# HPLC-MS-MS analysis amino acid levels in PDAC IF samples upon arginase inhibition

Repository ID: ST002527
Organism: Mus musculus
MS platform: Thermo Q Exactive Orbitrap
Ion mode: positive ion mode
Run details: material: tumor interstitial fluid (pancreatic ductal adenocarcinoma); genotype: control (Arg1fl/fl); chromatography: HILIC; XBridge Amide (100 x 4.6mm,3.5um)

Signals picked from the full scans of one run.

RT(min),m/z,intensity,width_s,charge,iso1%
5.57,298.3465,4.1e5,6,1,20
5.57,270.3154,3.6e5,6,-,-
5.57,228.2683,3.5e5,6,-,-
5.57,286.3101,3.1e5,7,-,-
5.57,282.2789,2.9e5,7,1,20
5.57,335.2211,2.8e5,7,1,27
5.57,242.2839,2.7e5,7,-,-
5.57,431.2393,2.7e5,6,-,-
5.57,454.3887,2.3e5,7,-,-
5.57,358.2429,2.2e5,6,-,-
5.57,452.3729,2.2e5,7,-,-
5.57,314.2170,2.1e5,6,-,-
5.57,450.3588,2.1e5,7,-,-
5.57,200.2371,2.0e5,6,-,-
5.57,313.3208,1.8e5,7,-,-
5.57,326.3774,1.8e5,6,-,-
5.57,317.2107,1.8e5,7,-,-
5.57,446.2938,1.8e5,7,-,-
5.57,298.2737,1.8e5,7,-,-
5.57,248.2120,1.7e5,6,-,-
5.57,299.1613,1.6e5,6,-,-
5.57,299.1487,1.6e5,4,-,-
5.57,351.2534,1.5e5,7,-,-
5.57,414.3567,1.5e5,6,-,-
5.57,490.3215,1.5e5,7,1,28
5.57,96.8021,1.5e5,6,-,-
5.57,402.2688,1.5e5,7,-,-
5.57,467.2246,1.4e5,7,-,-
5.57,318.2787,1.3e5,6,-,-
5.57,368.4246,1.3e5,7,-,-
5.57,372.2741,1.3e5,6,-,-
5.57,316.3204,1.2e5,7,-,-
5.57,430.3886,1.2e5,6,-,-
5.57,316.1752,1.2e5,4,-,-
5.57,369.2859,1.1e5,7,-,-
5.57,476.3719,1.1e5,7,-,-
5.57,193.1560,1.1e5,9,-,-
5.57,272.2945,1.0e5,6,-,-
5.57,138.0912,9.5e4,9,-,-
5.57,274.2739,9.2e4,7,-,-
5.57,327.2010,8.9e4,6,-,-
5.57,484.4358,8.7e4,6,-,-
5.57,423.1982,8.7e4,7,-,-
5.57,466.1739,8.3e4,6,-,-
5.57,243.0989,7.1e4,6,-,-
5.57,335.1459,6.6e4,6,-,-
5.57,369.3830,6.6e4,6,-,-
5.57,472.3415,6.6e4,6,-,-
5.57,328.3203,6.5e4,9,-,-
5.57,352.2474,5.9e4,7,-,-
5.57,187.1438,5.7e4,10,-,-
5.57,250.2010,5.4e4,7,-,-
5.57,182.0811,4.9e4,25,-,-
5.57,117.0842,4.5e4,7,-,-
5.57,91.0529,4.1e4,13,-,-
5.57,146.0599,3.0e4,76,-,-
5.57,80.0369,3.0e4,93,-,-
5.57,313.2367,2.9e4,6,-,-
5.57,83.0518,2.7e4,16,-,-
5.59,447.1512,7.3e5,7,1,17
5.59,453.2087,6.9e5,7,1,20
5.59,409.1827,6.8e5,7,1,17
5.59,406.2019,5.8e5,7,1,25
5.59,283.1748,4.2e5,7,-,-
5.59,497.2351,4.1e5,6,1,15
5.59,267.1602,4.1e5,6,1,20
5.59,456.4039,3.8e5,7,1,31
5.59,314.3413,3.7e5,7,1,22
5.59,467.2482,2.9e5,9,1,27
5.59,330.1710,2.6e5,6,-,-
5.59,422.3256,2.4e5,6,-,-
5.59,67.0418,2.3e5,48,-,-
5.59,244.2633,2.1e5,6,-,-
5.59,402.3586,1.9e5,6,-,-
5.59,191.0079,1.9e5,7,-,-
5.59,206.9818,1.9e5,7,-,-
5.59,218.1900,1.6e5,6,-,-
5.59,401.2614,1.5e5,7,-,-
5.59,432.1912,1.4e5,9,1,26
5.59,241.1909,1.4e5,7,-,-
5.59,431.1771,1.4e5,7,-,-
5.59,423.2741,1.4e5,7,-,-
5.59,446.3245,1.3e5,6,-,-
5.59,386.3260,1.2e5,6,-,-
5.59,379.2485,1.1e5,6,-,-
5.59,371.3263,1.0e5,6,-,-
5.59,141.1021,7.8e4,20,-,-
5.59,362.7588,7.7e4,6,-,-
5.59,379.1729,7.2e4,6,-,-
5.59,391.1880,7.0e4,10,-,-
5.59,469.1952,6.8e4,6,-,-
5.59,124.9996,5.7e4,9,-,-
5.59,236.1660,4.0e4,14,-,-
5.59,319.2263,3.9e4,10,-,-
5.61,396.3100,5.5e5,7,1,24
5.61,394.2945,3.9e5,7,1,27
5.61,212.1490,3.8e5,7,-,-
5.61,217.1044,3.5e5,9,-,-
5.61,261.1308,2.7e5,9,-,-
5.61,305.1566,2.7e5,10,-,-
5.61,318.2995,1.3e5,10,-,-
5.61,489.3132,1.2e5,7,2,31
5.61,349.1826,1.2e5,9,-,-
5.61,288.2531,1.2e5,10,-,-
5.61,185.1647,1.1e5,11,-,-
5.61,184.0733,1.1e5,9,-,-
5.61,84.0573,1.0e5,276,-,-
5.61,467.3009,9.0e4,9,2,50
5.61,290.1271,8.3e4,6,-,-
5.61,178.0893,7.6e4,6,-,-
5.61,393.2089,6.6e4,6,-,-
5.61,186.2217,5.3e4,7,-,-
5.61,398.7607,3.6e4,11,-,-
5.61,133.0858,3.5e4,19,-,-
5.61,320.2065,3.4e4,19,-,-
5.64,329.3157,2.2e5,9,1,19
5.64,69.0448,1.2e5,9,-,-
5.64,164.0817,1.1e5,11,-,-
5.64,392.2787,1.1e5,9,-,-
5.64,494.3594,1.0e5,7,-,-
5.64,440.3089,9.2e4,7,-,-
5.64,209.1647,4.9e4,7,-,-
5.64,123.0083,4.8e4,7,-,-
5.66,124.0523,3.0e5,10,-,-
5.66,80.0494,7.3e4,42,-,-
5.66,227.1658,7.2e4,6,-,-
5.66,228.1726,5.4e4,7,-,-
5.69,253.1325,6.0e4,6,-,-
5.69,79.0415,4.8e4,30,-,-
5.69,181.0366,2.6e4,12,-,-
5.71,370.2946,6.2e5,10,1,20
5.71,173.0783,5.4e5,9,1,6
5.71,151.0964,5.1e5,10,1,6
5.71,168.1229,2.0e5,10,-,-
5.71,272.1853,1.8e5,9,-,-
5.71,208.1542,1.6e5,9,-,-
5.71,206.1386,7.9e4,10,-,-
5.71,438.2844,6.9e4,7,-,-
5.71,123.0485,6.7e4,20,-,-
5.71,185.1282,6.2e4,16,-,-
5.71,123.0642,6.1e4,9,-,-
5.71,464.2173,3.7e4,9,-,-
5.71,262.0741,3.3e4,13,-,-
5.71,290.2324,2.7e4,17,-,-
5.71,121.9696,2.6e4,13,-,-
5.71,61.0479,2.6e4,7,-,-
5.73,343.2949,3.4e5,9,1,17
5.73,464.3361,2.4e5,12,1,27
5.73,176.9923,2.3e5,12,-,-
5.73,441.3312,1.7e5,16,1,23
5.73,488.3109,6.6e4,9,-,-
5.73,381.2506,6.0e4,9,-,-
5.73,282.1464,5.2e4,10,-,-
5.73,197.0894,4.6e4,12,-,-
5.73,266.1725,4.1e4,9,-,-
5.73,100.0392,3.7e4,46,-,-
5.73,288.0632,2.9e4,9,-,-
5.73,266.0813,2.5e4,10,-,-
5.76,192.9663,2.5e5,12,-,-
5.76,244.1905,2.2e5,13,1,15
5.76,111.0552,8.2e4,32,-,-
5.76,226.1800,8.2e4,13,-,-
5.76,161.0184,6.8e4,12,-,-
5.76,82.0417,3.5e4,49,-,-
5.78,284.0561,3.2e4,12,-,-
5.81,368.2788,2.8e5,12,-,-
5.81,357.2854,1.7e5,13,1,15
5.81,302.2434,1.1e5,12,-,-
5.81,212.9713,4.2e4,9,-,-
5.81,486.2952,4.1e4,7,-,-
5.81,301.1866,3.0e4,32,-,-
5.81,226.1337,2.9e4,7,-,-
5.83,298.0965,5.0e5,12,1,13
5.83,213.1156,1.9e5,6,-,-
5.83,401.3114,1.5e5,10,1,28
5.83,452.3130,1.2e5,13,1,24
5.83,186.9880,1.0e5,10,-,-
5.83,106.0321,9.1e4,16,-,-
5.83,202.9619,7.5e4,10,-,-
5.83,105.0658,3.5e4,50,-,-
5.83,231.0351,3.3e4,9,-,-
5.83,81.0475,2.9e4,7,-,-
5.86,343.2585,3.2e5,12,-,-
5.86,118.0661,1.8e5,23,-,-
5.86,247.0091,4.9e4,10,-,-
5.86,381.2143,4.3e4,7,-,-
5.86,104.1069,3.7e4,36,-,-
5.88,462.2974,3.3e5,12,1,31
5.88,460.2786,1.2e5,10,1,22
5.88,221.1697,6.7e4,13,-,-
5.88,121.9743,4.1e4,11,-,-
5.88,377.3448,4.1e4,52,-,-
5.88,466.3520,3.7e4,7,-,-
5.90,344.2789,4.5e5,10,1,20
5.90,476.2535,2.3e5,10,1,21
5.90,444.3676,1.6e5,10,1,24
5.90,99.0552,6.1e4,71,-,-
5.90,348.2738,5.6e4,19,-,-
5.90,271.2741,4.3e4,10,-,-
5.90,98.0712,4.1e4,59,-,-
